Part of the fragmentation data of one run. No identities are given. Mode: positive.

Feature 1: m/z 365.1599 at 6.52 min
mz[157.1012]=27  mz[171.1175]=29  mz[199.1120]=32  mz[213.0905]=26  mz[213.1274]=29  mz[217.1232]=27  mz[227.1077]=31  mz[241.1227]=36  mz[259.1324]=30  mz[287.1279]=47  mz[301.1430]=35  mz[305.1393]=27  mz[319.1543]=34  mz[329.1377]=27  mz[333.1353]=29  mz[347.1494]=42  mz[347.1868]=26  mz[365.1593]=100

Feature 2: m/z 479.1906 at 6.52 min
mz[105.0699]=13  mz[145.1013]=13  mz[173.0967]=12  mz[241.1222]=14  mz[267.1383]=13  mz[297.1472]=12  mz[309.1112]=13  mz[313.1436]=12  mz[341.1397]=15  mz[355.1562]=14  mz[373.1642]=12  mz[383.1488]=15  mz[401.1608]=17  mz[415.1741]=19  mz[429.1546]=13  mz[447.1687]=16  mz[447.3494]=13  mz[479.1938]=100

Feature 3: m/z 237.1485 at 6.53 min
mz[85.0286]=4  mz[93.0701]=3  mz[99.0442]=3  mz[107.0856]=3  mz[109.0648]=4  mz[121.0650]=4  mz[131.0856]=4  mz[135.0804]=6  mz[137.0598]=5  mz[139.0753]=4  mz[151.0757]=3  mz[159.1171]=24  mz[163.0756]=8  mz[177.0914]=4  mz[177.1275]=8  mz[181.0861]=14  mz[219.1381]=9  mz[237.1488]=100

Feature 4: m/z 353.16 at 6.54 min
mz[173.0958]=47  mz[187.1121]=58  mz[201.0912]=42  mz[205.1231]=48  mz[215.1070]=64  mz[229.1225]=60  mz[233.1169]=55  mz[243.1017]=44  mz[247.1324]=40  mz[261.1123]=49  mz[275.1273]=79  mz[289.1430]=57  mz[293.1387]=40  mz[307.1535]=42  mz[317.1356]=42  mz[321.1340]=44  mz[335.1476]=77  mz[353.1594]=100

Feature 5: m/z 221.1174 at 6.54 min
mz[83.0493]=13  mz[85.0285]=38  mz[133.1012]=3  mz[137.0600]=4  mz[137.0962]=25  mz[146.0727]=3  mz[161.0963]=100  mz[163.0755]=15  mz[165.0548]=56  mz[203.1067]=49  mz[221.1171]=17

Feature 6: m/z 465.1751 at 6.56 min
mz[211.1137]=7  mz[227.1080]=8  mz[239.1086]=10  mz[253.1244]=8  mz[281.1195]=10  mz[283.1340]=8  mz[295.1332]=8  mz[309.1145]=8  mz[309.1494]=8  mz[313.1454]=8  mz[327.1250]=8  mz[341.1418]=8  mz[369.1360]=9  mz[369.1748]=8  mz[429.1947]=9  mz[433.1496]=12  mz[447.3492]=7  mz[465.1775]=100

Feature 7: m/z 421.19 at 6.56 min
mz[147.0804]=23  mz[255.1383]=24  mz[269.1534]=24  mz[283.1333]=29  mz[297.1479]=30  mz[315.1602]=25  mz[325.1438]=27  mz[343.1173]=28  mz[343.1556]=38  mz[357.1704]=36  mz[361.1244]=25  mz[371.1525]=27  mz[375.1839]=25  mz[385.1649]=23  mz[389.1156]=29  mz[389.1688]=30  mz[403.1762]=34  mz[421.1903]=100

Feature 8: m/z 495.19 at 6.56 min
mz[83.0495]=15  mz[95.0493]=13  mz[107.0859]=12  mz[109.0649]=14  mz[133.1014]=8  mz[193.0863]=12  mz[241.1223]=12  mz[297.1129]=13  mz[311.1269]=18  mz[325.1089]=19  mz[339.1246]=13  mz[343.1181]=15  mz[371.1501]=13  mz[399.1434]=14  mz[417.1516]=14  mz[447.3494]=13  mz[463.1673]=18  mz[495.1863]=100

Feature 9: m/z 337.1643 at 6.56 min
mz[157.1015]=43  mz[171.1166]=43  mz[173.0966]=40  mz[189.0905]=45  mz[203.1064]=45  mz[217.0859]=38  mz[231.1015]=59  mz[231.1376]=51  mz[241.1221]=39  mz[245.1534]=39  mz[259.0978]=40  mz[259.1320]=68  mz[273.1486]=71  mz[277.1068]=63  mz[291.1586]=53  mz[301.1431]=53  mz[319.1544]=86  mz[337.1653]=100

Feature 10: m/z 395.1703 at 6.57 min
mz[171.1170]=28  mz[215.1069]=27  mz[229.1229]=34  mz[243.1015]=31  mz[257.1172]=45  mz[271.1326]=43  mz[285.1119]=34  mz[289.1432]=29  mz[299.1276]=48  mz[303.1225]=30  mz[317.1384]=65  mz[331.1545]=36  mz[335.1491]=29  mz[345.1337]=38  mz[349.1651]=29  mz[363.1458]=28  mz[377.1599]=45  mz[395.1702]=100

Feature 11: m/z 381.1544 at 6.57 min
mz[173.0962]=21  mz[201.0911]=22  mz[215.1071]=33  mz[229.1215]=25  mz[243.1019]=33  mz[257.1163]=26  mz[271.1334]=22  mz[275.1282]=24  mz[285.1124]=24  mz[289.1077]=26  mz[303.1226]=33  mz[317.1757]=23  mz[321.1335]=23  mz[331.1181]=23  mz[335.1486]=22  mz[349.1276]=27  mz[363.1400]=24  mz[381.1530]=100

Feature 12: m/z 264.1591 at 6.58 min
mz[109.0285]=89  mz[163.0757]=3  mz[191.0703]=5  mz[192.1018]=4  mz[204.1381]=3  mz[222.1493]=5  mz[247.1329]=100  mz[264.1589]=27

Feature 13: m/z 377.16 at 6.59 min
mz[183.1167]=14  mz[211.1122]=20  mz[225.1283]=14  mz[229.1228]=15  mz[239.1069]=15  mz[243.1005]=14  mz[257.1185]=16  mz[271.1329]=20  mz[285.1489]=15  mz[299.1275]=23  mz[299.1636]=14  mz[313.1429]=21  mz[317.1391]=20  mz[331.1538]=23  mz[345.1346]=20  mz[359.1479]=32  mz[359.1922]=16  mz[377.1590]=100

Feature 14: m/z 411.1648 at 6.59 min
mz[203.1065]=33  mz[213.0915]=32  mz[227.1074]=35  mz[229.1224]=27  mz[245.1166]=35  mz[255.1022]=35  mz[259.1332]=27  mz[273.1121]=49  mz[287.1276]=36  mz[301.1070]=34  mz[315.1216]=36  mz[315.1587]=31  mz[319.1174]=34  mz[333.1332]=55  mz[351.1436]=30  mz[379.1360]=34  mz[393.1501]=29  mz[411.1668]=100

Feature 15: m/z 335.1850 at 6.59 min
mz[81.0700]=9  mz[107.0856]=10  mz[109.0650]=9  mz[119.0855]=18  mz[121.0649]=23  mz[157.1013]=8  mz[159.0805]=8  mz[159.1169]=9  mz[167.0705]=17  mz[173.0964]=10  mz[215.1066]=8  mz[229.1225]=11  mz[257.1173]=8  mz[271.1330]=9  mz[289.1436]=10  mz[317.1381]=11  mz[317.1749]=10  mz[335.1855]=100

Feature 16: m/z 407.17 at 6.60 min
mz[227.1064]=15  mz[241.1223]=18  mz[255.1378]=14  mz[269.1172]=21  mz[283.1322]=15  mz[287.1277]=17  mz[297.1483]=13  mz[301.1427]=17  mz[311.1275]=18  mz[315.1590]=14  mz[329.1383]=25  mz[343.1537]=17  mz[347.1493]=12  mz[357.1340]=15  mz[361.1643]=17  mz[375.1453]=19  mz[389.1560]=26  mz[407.1694]=100

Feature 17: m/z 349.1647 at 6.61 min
mz[145.1015]=24  mz[157.1013]=24  mz[171.1173]=23  mz[187.0754]=21  mz[197.1330]=28  mz[225.1274]=25  mz[229.0858]=22  mz[229.1220]=33  mz[243.1003]=24  mz[243.1378]=42  mz[257.1533]=40  mz[271.1329]=46  mz[285.1485]=42  mz[289.1447]=24  mz[303.1587]=36  mz[313.1429]=26  mz[331.1539]=81  mz[349.1649]=100

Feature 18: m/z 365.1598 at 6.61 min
mz[157.1014]=31  mz[171.1168]=36  mz[185.0964]=28  mz[199.1120]=38  mz[227.1072]=43  mz[241.1227]=36  mz[245.1179]=32  mz[259.1330]=42  mz[269.1171]=30  mz[273.1120]=28  mz[287.1274]=47  mz[301.1435]=32  mz[305.1385]=41  mz[319.1547]=28  mz[333.1339]=38  mz[347.1494]=49  mz[347.1857]=26  mz[365.1599]=100

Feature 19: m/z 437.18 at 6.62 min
mz[171.1172]=49  mz[211.1122]=49  mz[225.1278]=50  mz[239.1070]=80  mz[253.1227]=54  mz[257.1174]=61  mz[271.1321]=59  mz[295.1326]=49  mz[299.1271]=73  mz[313.1430]=52  mz[327.1227]=66  mz[331.1542]=52  mz[341.1388]=55  mz[345.1340]=53  mz[359.1500]=100  mz[387.1428]=53  mz[405.1616]=71  mz[419.1690]=56

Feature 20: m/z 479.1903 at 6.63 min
mz[95.0491]=16  mz[123.0803]=12  mz[211.1134]=11  mz[239.1066]=15  mz[243.1013]=13  mz[255.1381]=14  mz[283.1330]=13  mz[295.1327]=14  mz[313.1445]=13  mz[323.1286]=15  mz[341.1378]=11  mz[355.1547]=16  mz[383.1491]=15  mz[401.1591]=12  mz[447.1713]=15  mz[447.3458]=16  mz[461.1771]=19  mz[479.1932]=100

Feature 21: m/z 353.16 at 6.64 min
mz[173.0962]=51  mz[187.1118]=46  mz[201.0909]=51  mz[215.1073]=74  mz[229.1222]=60  mz[233.1179]=49  mz[243.1019]=56  mz[247.1327]=48  mz[257.1172]=49  mz[261.1114]=52  mz[275.1278]=77  mz[293.1390]=45  mz[303.1221]=44  mz[307.1542]=58  mz[317.1382]=50  mz[321.1357]=47  mz[335.1484]=65  mz[353.1591]=100

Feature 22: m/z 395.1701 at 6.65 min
mz[201.0906]=26  mz[211.1122]=27  mz[215.1068]=37  mz[229.1226]=30  mz[239.1070]=29  mz[243.1013]=28  mz[257.1169]=44  mz[271.1328]=43  mz[285.1117]=35  mz[289.1430]=29  mz[299.1273]=29  mz[303.1236]=30  mz[317.1384]=55  mz[331.1544]=36  mz[345.1337]=33  mz[363.1454]=40  mz[377.1582]=41  mz[395.1694]=100

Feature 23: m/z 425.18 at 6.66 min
mz[189.0909]=56  mz[213.0923]=55  mz[227.1069]=71  mz[241.1236]=60  mz[255.1019]=59  mz[259.1310]=56  mz[269.1172]=57  mz[273.1122]=60  mz[287.1274]=100  mz[297.1111]=59  mz[301.1432]=63  mz[315.1226]=87  mz[329.1376]=78  mz[333.1339]=55  mz[347.1497]=82  mz[375.1436]=71  mz[393.1594]=71  mz[407.1718]=52

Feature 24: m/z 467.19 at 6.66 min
mz[171.1165]=62  mz[241.1229]=60  mz[251.1064]=59  mz[255.1015]=60  mz[265.1217]=61  mz[269.1168]=67  mz[283.1331]=69  mz[297.1113]=76  mz[311.1267]=72  mz[325.1426]=56  mz[329.1382]=100  mz[343.1178]=61  mz[357.1362]=85  mz[371.1501]=65  mz[389.1588]=77  mz[417.1541]=68  mz[431.1702]=60  mz[435.1681]=71

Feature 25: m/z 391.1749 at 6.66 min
mz[149.0236]=100  mz[157.1017]=13  mz[183.1168]=11  mz[211.1130]=13  mz[215.1070]=12  mz[225.1280]=12  mz[239.1075]=11  mz[253.1220]=13  mz[267.1380]=15  mz[283.1698]=15  mz[285.1480]=19  mz[299.1277]=14  mz[313.1435]=20  mz[327.1591]=14  mz[345.1702]=16  mz[359.1542]=11  mz[373.1654]=20  mz[391.1757]=64

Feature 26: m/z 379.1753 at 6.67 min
mz[157.1014]=29  mz[199.1114]=37  mz[213.1269]=35  mz[227.1079]=29  mz[241.1235]=35  mz[255.1376]=35  mz[269.1173]=28  mz[273.1483]=32  mz[283.1331]=31  mz[301.1432]=52  mz[315.1585]=46  mz[329.1385]=39  mz[333.1701]=45  mz[343.1542]=29  mz[347.1519]=36  mz[361.1273]=28  mz[361.1668]=60  mz[379.1763]=100

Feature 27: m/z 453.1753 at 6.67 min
mz[109.0648]=15  mz[227.1076]=17  mz[269.1170]=15  mz[283.0965]=16  mz[287.1278]=15  mz[297.1118]=15  mz[297.1480]=14  mz[301.1075]=15  mz[315.1230]=19  mz[329.1390]=16  mz[343.1179]=16  mz[357.1342]=17  mz[361.1283]=16  mz[375.1407]=17  mz[389.1605]=15  mz[403.1392]=15  mz[421.1481]=24  mz[453.1796]=100

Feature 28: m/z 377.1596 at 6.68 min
mz[157.1010]=13  mz[173.0963]=12  mz[211.1114]=19  mz[225.1282]=14  mz[243.1377]=13  mz[253.1231]=13  mz[257.1173]=15  mz[271.1332]=23  mz[285.1134]=14  mz[299.1275]=22  mz[313.1442]=15  mz[317.1390]=21  mz[331.1541]=18  mz[341.1758]=13  mz[345.1350]=16  mz[359.1472]=26  mz[359.1864]=17  mz[377.1590]=100

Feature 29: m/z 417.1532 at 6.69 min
mz[119.0854]=60  mz[145.1012]=60  mz[171.1171]=57  mz[211.1121]=59  mz[267.1378]=68  mz[281.1171]=76  mz[281.1529]=56  mz[295.1322]=74  mz[313.1427]=97  mz[327.1599]=58  mz[341.1390]=77  mz[355.1556]=65  mz[359.1497]=63  mz[373.1635]=67  mz[383.1848]=65  mz[387.1414]=82  mz[401.1533]=100  mz[401.1973]=73

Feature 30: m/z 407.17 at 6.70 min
mz[199.1118]=13  mz[227.1071]=14  mz[241.1229]=16  mz[255.1022]=13  mz[255.1371]=17  mz[269.1174]=17  mz[283.1325]=18  mz[297.1117]=14  mz[301.1442]=14  mz[311.1274]=14  mz[315.1229]=13  mz[329.1383]=22  mz[343.1545]=13  mz[347.1507]=17  mz[357.1339]=15  mz[375.1429]=16  mz[389.1559]=21  mz[407.1694]=100

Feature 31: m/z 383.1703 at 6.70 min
mz[173.0964]=53  mz[199.1118]=66  mz[203.1066]=57  mz[217.0874]=47  mz[217.1230]=67  mz[227.1074]=68  mz[231.1015]=58  mz[231.1382]=48  mz[245.1173]=100  mz[259.0973]=53  mz[259.1324]=80  mz[273.1123]=79  mz[287.1272]=78  mz[291.1231]=66  mz[305.1379]=96  mz[333.1331]=66  mz[351.1451]=65  mz[365.1614]=51

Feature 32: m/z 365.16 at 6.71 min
mz[171.1173]=27  mz[199.1120]=27  mz[203.1069]=26  mz[217.1225]=26  mz[227.1072]=30  mz[241.1226]=28  mz[245.1172]=34  mz[259.1332]=33  mz[269.1174]=26  mz[273.1126]=27  mz[287.1278]=42  mz[301.1428]=30  mz[305.1380]=29  mz[319.1547]=29  mz[333.1345]=25  mz[347.1492]=45  mz[347.1869]=32  mz[365.1592]=100

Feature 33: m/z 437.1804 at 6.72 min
mz[173.0968]=52  mz[211.1118]=46  mz[239.1080]=57  mz[243.1017]=48  mz[253.1224]=73  mz[271.0967]=47  mz[271.1329]=57  mz[281.1167]=54  mz[285.1128]=48  mz[286.1793]=45  mz[299.1276]=100  mz[313.1429]=77  mz[327.1223]=73  mz[341.1393]=70  mz[359.1488]=72  mz[387.1443]=51  mz[405.1603]=71  mz[419.1698]=83

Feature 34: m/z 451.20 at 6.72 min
mz[107.0857]=27  mz[133.1014]=27  mz[187.1122]=27  mz[201.0911]=27  mz[225.1278]=29  mz[239.1071]=31  mz[253.1232]=26  mz[295.1318]=35  mz[299.1280]=30  mz[313.1072]=31  mz[313.1432]=49  mz[355.1549]=51  mz[373.1687]=46  mz[387.1803]=30  mz[415.1750]=29  mz[419.1342]=34  mz[447.3475]=30  mz[451.2065]=100

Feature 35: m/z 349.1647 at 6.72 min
mz[157.1014]=25  mz[159.1172]=21  mz[171.1172]=23  mz[211.1125]=24  mz[215.1071]=23  mz[225.1280]=26  mz[229.1220]=28  mz[243.1386]=36  mz[257.1537]=25  mz[271.1324]=35  mz[285.1486]=45  mz[289.1075]=23  mz[289.1435]=27  mz[303.1586]=47  mz[313.1423]=23  mz[317.1405]=22  mz[331.1541]=50  mz[349.1647]=100

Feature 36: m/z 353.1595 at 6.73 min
mz[159.0810]=20  mz[159.1169]=23  mz[173.0960]=22  mz[187.1121]=29  mz[205.1233]=21  mz[215.1071]=39  mz[229.1229]=29  mz[233.1169]=25  mz[243.1012]=23  mz[247.1333]=21  mz[257.1172]=19  mz[261.1125]=23  mz[275.1275]=36  mz[289.1432]=20  mz[303.1224]=22  mz[307.1538]=23  mz[335.1481]=27  mz[353.1587]=100

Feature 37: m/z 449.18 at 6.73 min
mz[95.0859]=61  mz[157.1017]=66  mz[251.1067]=65  mz[265.1220]=71  mz[269.1173]=62  mz[283.1338]=100  mz[311.1280]=74  mz[311.1643]=64  mz[325.1447]=89  mz[343.1544]=66  mz[353.1378]=75  mz[371.1501]=89  mz[389.1619]=71  mz[399.1446]=71  mz[403.1753]=67  mz[417.1597]=94  mz[431.1698]=73  mz[447.3470]=66

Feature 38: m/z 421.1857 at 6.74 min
mz[255.1378]=21  mz[269.1176]=21  mz[283.1337]=21  mz[287.1274]=21  mz[297.1113]=23  mz[297.1476]=34  mz[311.1283]=24  mz[315.1588]=22  mz[325.1439]=31  mz[343.1175]=22  mz[343.1553]=36  mz[357.1715]=23  mz[371.1502]=23  mz[375.1819]=21  mz[385.1649]=20  mz[389.1668]=25  mz[403.1745]=37  mz[421.1904]=100

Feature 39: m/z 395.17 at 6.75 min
mz[167.0705]=30  mz[173.0961]=31  mz[215.1069]=36  mz[229.1225]=44  mz[243.1021]=38  mz[243.1379]=30  mz[257.1177]=54  mz[271.1327]=48  mz[275.1280]=36  mz[285.1118]=39  mz[299.1275]=47  mz[303.1228]=40  mz[317.1385]=67  mz[331.1540]=35  mz[345.1342]=39  mz[363.1465]=41  mz[377.1583]=44  mz[395.1699]=100

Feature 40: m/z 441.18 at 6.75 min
mz[161.0964]=33  mz[163.0756]=33  mz[173.0964]=34  mz[239.1067]=37  mz[243.1006]=50  mz[257.1166]=42  mz[271.0956]=45  mz[285.1117]=44  mz[289.1068]=35  mz[303.1240]=49  mz[313.1437]=37  mz[317.1389]=43  mz[331.1178]=64  mz[349.1291]=38  mz[363.1437]=52  mz[391.1396]=41  mz[409.1513]=34  mz[441.1857]=100

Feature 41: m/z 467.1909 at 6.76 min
mz[95.0493]=83  mz[109.0650]=65  mz[135.0803]=59  mz[177.0912]=59  mz[269.1174]=57  mz[283.0973]=71  mz[283.1325]=79  mz[297.1118]=73  mz[297.1478]=72  mz[311.1266]=97  mz[329.1382]=73  mz[339.1227]=63  mz[343.1550]=100  mz[357.1339]=68  mz[371.1501]=88  mz[389.1646]=91  mz[435.1681]=83  mz[449.1853]=93

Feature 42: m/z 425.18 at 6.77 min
mz[213.0919]=58  mz[215.1079]=56  mz[227.1074]=81  mz[241.1221]=73  mz[245.1174]=57  mz[259.1335]=54  mz[269.1171]=83  mz[273.1121]=75  mz[287.0917]=67  mz[287.1280]=92  mz[297.1120]=66  mz[301.1436]=66  mz[315.1226]=81  mz[329.1392]=100  mz[347.1495]=87  mz[375.1423]=81  mz[393.1615]=66  mz[407.1725]=65

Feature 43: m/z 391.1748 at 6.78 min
mz[149.0235]=100  mz[171.1174]=11  mz[225.1276]=14  mz[239.1443]=12  mz[243.1386]=11  mz[253.1219]=14  mz[267.1382]=14  mz[271.1326]=11  mz[285.1129]=10  mz[285.1490]=11  mz[299.1280]=14  mz[313.1434]=20  mz[327.1601]=14  mz[345.1703]=15  mz[355.1537]=13  mz[359.1532]=15  mz[373.1655]=21  mz[391.1764]=63

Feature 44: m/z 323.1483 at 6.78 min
mz[157.1016]=46  mz[159.1168]=40  mz[189.0908]=38  mz[199.1123]=43  mz[203.1067]=57  mz[217.1227]=66  mz[231.1009]=47  mz[231.1377]=41  mz[245.1172]=71  mz[259.1336]=40  mz[259.1693]=50  mz[263.1273]=65  mz[273.1123]=34  mz[277.1439]=43  mz[291.1233]=36  mz[305.1378]=68  mz[305.1746]=42  mz[323.1483]=100

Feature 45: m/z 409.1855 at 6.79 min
mz[211.1126]=55  mz[215.1067]=56  mz[229.1224]=64  mz[243.1379]=65  mz[253.1231]=59  mz[257.1161]=66  mz[271.0972]=56  mz[271.1313]=75  mz[285.1466]=78  mz[299.1254]=63  mz[313.1409]=84  mz[331.1158]=64  mz[331.1526]=100  mz[345.1683]=67  mz[359.1471]=74  mz[377.1184]=70  mz[391.1788]=90  mz[409.1852]=74

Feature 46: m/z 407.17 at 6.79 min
mz[211.1116]=13  mz[227.1068]=17  mz[241.1228]=19  mz[255.1030]=19  mz[255.1379]=18  mz[269.1171]=19  mz[283.1324]=22  mz[287.1278]=15  mz[301.1429]=19  mz[311.1271]=15  mz[315.1234]=14  mz[329.1386]=23  mz[343.1546]=16  mz[347.1505]=17  mz[361.1641]=13  mz[375.1457]=19  mz[389.1556]=21  mz[407.1691]=100

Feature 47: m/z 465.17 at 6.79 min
mz[119.0858]=7  mz[149.0965]=7  mz[241.1223]=7  mz[253.1235]=10  mz[255.1025]=7  mz[267.1388]=8  mz[281.1178]=8  mz[285.1125]=7  mz[309.1116]=7  mz[327.1232]=10  mz[341.1391]=8  mz[355.1539]=8  mz[369.1701]=8  mz[387.1440]=9  mz[415.1376]=7  mz[415.1804]=7  mz[433.1425]=13  mz[465.1745]=100

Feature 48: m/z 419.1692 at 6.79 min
mz[109.0651]=8  mz[189.0909]=8  mz[195.1172]=8  mz[199.1121]=7  mz[209.1326]=7  mz[213.1280]=9  mz[281.1169]=11  mz[295.1322]=9  mz[313.1435]=10  mz[327.1231]=10  mz[327.1605]=11  mz[341.1391]=15  mz[359.1516]=10  mz[383.1872]=8  mz[387.1476]=9  mz[401.1546]=16  mz[401.1998]=8  mz[419.1691]=100

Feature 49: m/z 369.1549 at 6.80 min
mz[185.0963]=47  mz[187.1119]=56  mz[189.0913]=75  mz[203.1065]=53  mz[213.0917]=53  mz[217.0865]=68  mz[217.1219]=53  mz[231.1023]=100  mz[245.1166]=71  mz[249.1113]=51  mz[259.0964]=82  mz[263.1259]=48  mz[273.1122]=68  mz[277.1039]=54  mz[291.1224]=94  mz[309.1334]=46  mz[319.1176]=62  mz[337.1257]=62

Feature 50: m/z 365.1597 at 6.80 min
mz[157.1014]=25  mz[171.1173]=25  mz[185.0956]=24  mz[199.1119]=34  mz[217.1224]=26  mz[227.1068]=27  mz[241.1227]=26  mz[245.1171]=32  mz[259.1332]=31  mz[273.1118]=26  mz[287.1278]=44  mz[301.1437]=29  mz[305.1386]=34  mz[319.1540]=32  mz[333.1345]=27  mz[347.1484]=36  mz[347.1839]=29  mz[365.1593]=100

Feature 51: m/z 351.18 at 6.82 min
mz[84.0809]=58  mz[157.1016]=47  mz[159.1173]=46  mz[189.0910]=45  mz[203.1066]=46  mz[213.0917]=46  mz[217.1228]=53  mz[231.1016]=66  mz[245.1175]=61  mz[273.1133]=61  mz[273.1464]=55  mz[287.1643]=47  mz[291.1230]=46  mz[305.1382]=48  mz[315.1581]=55  mz[333.1334]=46  mz[333.1700]=76  mz[351.1825]=100

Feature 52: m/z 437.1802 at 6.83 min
mz[215.1072]=57  mz[227.1072]=56  mz[239.1078]=70  mz[253.1219]=58  mz[255.1023]=53  mz[257.1187]=65  mz[271.1334]=80  mz[281.1173]=77  mz[283.1325]=52  mz[299.1278]=77  mz[313.1439]=75  mz[327.1224]=65  mz[341.1386]=67  mz[345.1337]=54  mz[359.1498]=100  mz[377.1608]=54  mz[405.1583]=66  mz[419.1690]=51

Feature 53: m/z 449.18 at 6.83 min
mz[109.0651]=67  mz[157.1016]=69  mz[173.0962]=69  mz[241.1229]=94  mz[269.1181]=81  mz[283.1324]=89  mz[307.1332]=72  mz[311.1276]=96  mz[325.1452]=70  mz[329.1387]=100  mz[339.1227]=77  mz[339.1608]=70  mz[357.1349]=67  mz[371.1507]=93  mz[389.1594]=81  mz[417.1567]=72  mz[431.1682]=98  mz[447.3477]=80

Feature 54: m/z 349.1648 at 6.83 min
mz[81.0702]=26  mz[157.1015]=27  mz[187.1119]=26  mz[197.1329]=27  mz[199.1123]=25  mz[215.1071]=30  mz[229.1221]=38  mz[243.1008]=28  mz[243.1382]=36  mz[257.1170]=28  mz[257.1531]=40  mz[271.1331]=34  mz[285.1483]=46  mz[289.1435]=29  mz[303.1584]=37  mz[317.1411]=26  mz[331.1538]=61  mz[349.1652]=100

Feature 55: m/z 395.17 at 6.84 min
mz[173.0962]=28  mz[215.1070]=32  mz[229.1225]=38  mz[243.1395]=28  mz[257.1180]=40  mz[271.1326]=43  mz[275.1272]=30  mz[285.1118]=27  mz[289.1433]=37  mz[299.1274]=46  mz[303.1225]=30  mz[317.1381]=48  mz[331.1540]=27  mz[345.1339]=32  mz[349.1654]=30  mz[363.1455]=42  mz[377.1579]=33  mz[395.1694]=100

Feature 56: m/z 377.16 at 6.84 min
mz[183.1176]=15  mz[211.1122]=17  mz[215.1064]=16  mz[229.1228]=15  mz[239.1079]=15  mz[243.1016]=21  mz[257.1173]=25  mz[271.1332]=16  mz[285.1126]=16  mz[299.1273]=23  mz[299.1641]=17  mz[303.1230]=16  mz[313.1429]=20  mz[317.1389]=16  mz[331.1538]=19  mz[345.1341]=16  mz[359.1488]=59  mz[377.1590]=100

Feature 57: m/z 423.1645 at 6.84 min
mz[227.1069]=12  mz[243.1016]=12  mz[253.1228]=12  mz[257.1173]=13  mz[271.1337]=12  mz[285.1126]=15  mz[285.1483]=13  mz[299.1283]=14  mz[303.1229]=11  mz[313.1075]=16  mz[327.1286]=11  mz[327.1600]=11  mz[345.1358]=13  mz[345.1662]=13  mz[363.1456]=13  mz[373.1697]=12  mz[391.1384]=15  mz[423.1644]=100

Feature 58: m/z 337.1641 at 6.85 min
mz[145.1016]=38  mz[157.1010]=40  mz[171.1172]=48  mz[189.0911]=43  mz[203.1066]=47  mz[213.1271]=43  mz[217.0857]=40  mz[217.1219]=44  mz[231.1018]=45  mz[231.1380]=61  mz[259.1324]=70  mz[273.1485]=74  mz[277.1096]=46  mz[277.1395]=42  mz[291.1588]=58  mz[301.1432]=53  mz[319.1543]=74  mz[337.1647]=100

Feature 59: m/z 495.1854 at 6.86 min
mz[81.0700]=7  mz[107.0857]=7  mz[109.0651]=10  mz[119.0858]=12  mz[159.0809]=12  mz[163.0758]=12  mz[179.0704]=6  mz[227.1069]=11  mz[283.1333]=11  mz[297.1117]=14  mz[339.1241]=10  mz[353.1387]=7  mz[357.1315]=10  mz[367.1558]=7  mz[381.1717]=10  mz[385.1657]=10  mz[447.3463]=11  mz[495.1871]=100

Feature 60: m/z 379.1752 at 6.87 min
mz[171.1170]=46  mz[213.0914]=39  mz[227.1069]=48  mz[241.1228]=50  mz[255.1382]=52  mz[259.1327]=44  mz[273.1486]=43  mz[283.1327]=49  mz[287.1276]=41  mz[301.1430]=84  mz[315.1585]=66  mz[319.1541]=39  mz[329.1393]=46  mz[333.1702]=44  mz[343.1541]=40  mz[347.1518]=50  mz[361.1652]=57  mz[379.1757]=100

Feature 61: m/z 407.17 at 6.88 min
mz[223.1130]=13  mz[227.1075]=13  mz[241.1222]=19  mz[255.1009]=13  mz[269.1172]=18  mz[283.1328]=20  mz[287.1278]=19  mz[297.1476]=12  mz[301.1431]=15  mz[311.1270]=18  mz[329.1381]=28  mz[329.1747]=13  mz[343.1570]=12  mz[361.1653]=12  mz[371.1880]=13  mz[375.1424]=17  mz[389.1568]=16  mz[407.1692]=100

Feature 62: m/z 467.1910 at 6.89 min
mz[227.1064]=50  mz[245.1177]=55  mz[255.1006]=49  mz[257.1182]=47  mz[269.1178]=66  mz[287.1288]=50  mz[297.1111]=54  mz[297.1474]=49  mz[301.1436]=50  mz[311.1266]=74  mz[329.1390]=58  mz[339.1232]=48  mz[343.1546]=59  mz[357.1341]=82  mz[371.1501]=68  mz[389.1607]=100  mz[447.3458]=58  mz[449.1819]=51

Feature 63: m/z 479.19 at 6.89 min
mz[119.0858]=10  mz[123.0809]=12  mz[135.0807]=10  mz[213.0912]=6  mz[253.1252]=8  mz[267.1382]=12  mz[279.1375]=10  mz[295.1333]=11  mz[313.1427]=10  mz[325.1436]=10  mz[341.1383]=18  mz[355.1547]=6  mz[369.1337]=12  mz[383.1480]=9  mz[401.1582]=13  mz[447.3488]=10  mz[461.1801]=15  mz[479.1925]=100

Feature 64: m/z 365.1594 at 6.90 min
mz[199.1125]=24  mz[213.0914]=24  mz[217.1217]=23  mz[227.1071]=31  mz[241.1222]=29  mz[245.1171]=29  mz[259.1336]=31  mz[269.1178]=24  mz[273.1124]=26  mz[287.1282]=38  mz[301.1429]=26  mz[301.1795]=21  mz[305.1384]=22  mz[319.1542]=25  mz[333.1345]=29  mz[347.1483]=34  mz[347.1884]=23  mz[365.1591]=100

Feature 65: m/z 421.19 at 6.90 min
mz[241.1230]=22  mz[255.1388]=25  mz[265.1220]=21  mz[269.1174]=28  mz[283.0974]=23  mz[283.1333]=29  mz[297.1120]=20  mz[297.1487]=25  mz[301.1439]=24  mz[311.1277]=34  mz[325.1436]=30  mz[343.1550]=30  mz[357.1707]=21  mz[361.1661]=27  mz[371.1502]=26  mz[389.1649]=23  mz[403.1753]=38  mz[421.1899]=100

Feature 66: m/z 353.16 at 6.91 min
mz[173.0966]=51  mz[187.1118]=52  mz[201.0908]=48  mz[205.1231]=39  mz[215.1072]=72  mz[229.1222]=60  mz[233.1164]=43  mz[247.1325]=54  mz[257.1174]=50  mz[261.1124]=64  mz[275.1277]=88  mz[289.1438]=47  mz[293.1391]=48  mz[303.1228]=45  mz[307.1538]=57  mz[321.1319]=69  mz[335.1487]=53  mz[353.1595]=100

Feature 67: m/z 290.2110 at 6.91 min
mz[81.0701]=17  mz[91.0543]=100  mz[95.0856]=20  mz[105.0699]=23  mz[109.1013]=18  mz[117.0699]=88  mz[123.1170]=13  mz[129.0699]=25  mz[131.0857]=94  mz[141.0700]=16  mz[143.0857]=26  mz[145.1013]=17  mz[147.0805]=11  mz[181.1013]=23  mz[237.1640]=40  mz[255.1745]=17  mz[272.2008]=36  mz[290.2113]=98

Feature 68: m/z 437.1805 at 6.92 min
mz[229.1225]=60  mz[239.1071]=55  mz[243.1022]=53  mz[253.1222]=60  mz[257.1187]=67  mz[267.1018]=54  mz[271.1304]=67  mz[285.1117]=66  mz[299.1277]=100  mz[313.1432]=79  mz[317.1392]=63  mz[327.1275]=62  mz[327.1594]=53  mz[341.1384]=99  mz[359.1497]=82  mz[377.1631]=73  mz[405.1575]=94  mz[419.1626]=67

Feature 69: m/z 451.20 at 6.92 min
mz[253.1228]=61  mz[267.1013]=70  mz[267.1375]=74  mz[271.0972]=59  mz[271.1331]=56  mz[281.1178]=58  mz[285.1123]=56  mz[295.1330]=73  mz[299.1272]=56  mz[313.1066]=57  mz[341.1389]=76  mz[355.1545]=79  mz[359.1503]=69  mz[373.1674]=100  mz[401.1601]=70  mz[419.1328]=88  mz[419.1771]=67  mz[433.1880]=70

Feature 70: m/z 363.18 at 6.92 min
mz[121.1010]=30  mz[211.1131]=30  mz[215.1075]=37  mz[225.1278]=37  mz[229.1225]=32  mz[243.1373]=32  mz[257.1166]=38  mz[271.1327]=35  mz[285.1123]=31  mz[285.1483]=49  mz[299.1643]=41  mz[303.1227]=34  mz[303.1591]=37  mz[317.1384]=29  mz[317.1754]=45  mz[327.1593]=31  mz[345.1709]=70  mz[363.1811]=100

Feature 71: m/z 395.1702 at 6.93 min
mz[211.1121]=25  mz[215.1073]=24  mz[229.1223]=28  mz[239.1073]=20  mz[243.1017]=23  mz[257.1177]=30  mz[271.1329]=26  mz[275.1277]=27  mz[285.1122]=26  mz[289.1433]=23  mz[299.1277]=29  mz[303.1227]=22  mz[317.1384]=38  mz[331.1535]=20  mz[345.1337]=28  mz[363.1452]=28  mz[377.1565]=26  mz[395.1693]=100

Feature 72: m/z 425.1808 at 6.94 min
mz[173.0965]=56  mz[227.1076]=93  mz[241.1227]=57  mz[245.1172]=66  mz[255.1023]=60  mz[269.1183]=77  mz[273.1131]=58  mz[287.1283]=100  mz[297.1119]=70  mz[301.1441]=73  mz[305.1382]=59  mz[315.1229]=75  mz[319.1551]=55  mz[329.1395]=66  mz[333.1343]=75  mz[347.1506]=78  mz[375.1454]=79  mz[393.1575]=54

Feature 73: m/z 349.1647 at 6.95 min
mz[157.1013]=23  mz[183.1169]=19  mz[197.1323]=21  mz[211.1112]=22  mz[225.1276]=22  mz[229.1214]=23  mz[243.1380]=36  mz[257.1528]=21  mz[271.1328]=26  mz[285.1491]=27  mz[289.1440]=21  mz[303.1591]=32  mz[303.1955]=22  mz[313.1428]=24  mz[317.1414]=22  mz[331.1540]=48  mz[331.1907]=26  mz[349.1648]=100

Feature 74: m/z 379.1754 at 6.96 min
mz[199.1118]=32  mz[213.1281]=35  mz[227.1078]=37  mz[231.1015]=32  mz[241.1224]=46  mz[255.1382]=47  mz[259.1331]=39  mz[273.1484]=37  mz[283.1333]=34  mz[301.1067]=31  mz[301.1428]=70  mz[315.1592]=41  mz[319.1550]=47  mz[329.1391]=33  mz[343.1543]=31  mz[347.1488]=37  mz[361.1654]=53  mz[379.1759]=100

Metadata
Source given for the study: environmental samples
MS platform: Q Exactive
Preparation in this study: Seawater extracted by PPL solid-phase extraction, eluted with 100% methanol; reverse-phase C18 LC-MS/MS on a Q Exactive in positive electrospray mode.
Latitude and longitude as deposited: 34.85 N, 121.57 W
Method: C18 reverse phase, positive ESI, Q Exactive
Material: seawater dissolved organic matter
Extract: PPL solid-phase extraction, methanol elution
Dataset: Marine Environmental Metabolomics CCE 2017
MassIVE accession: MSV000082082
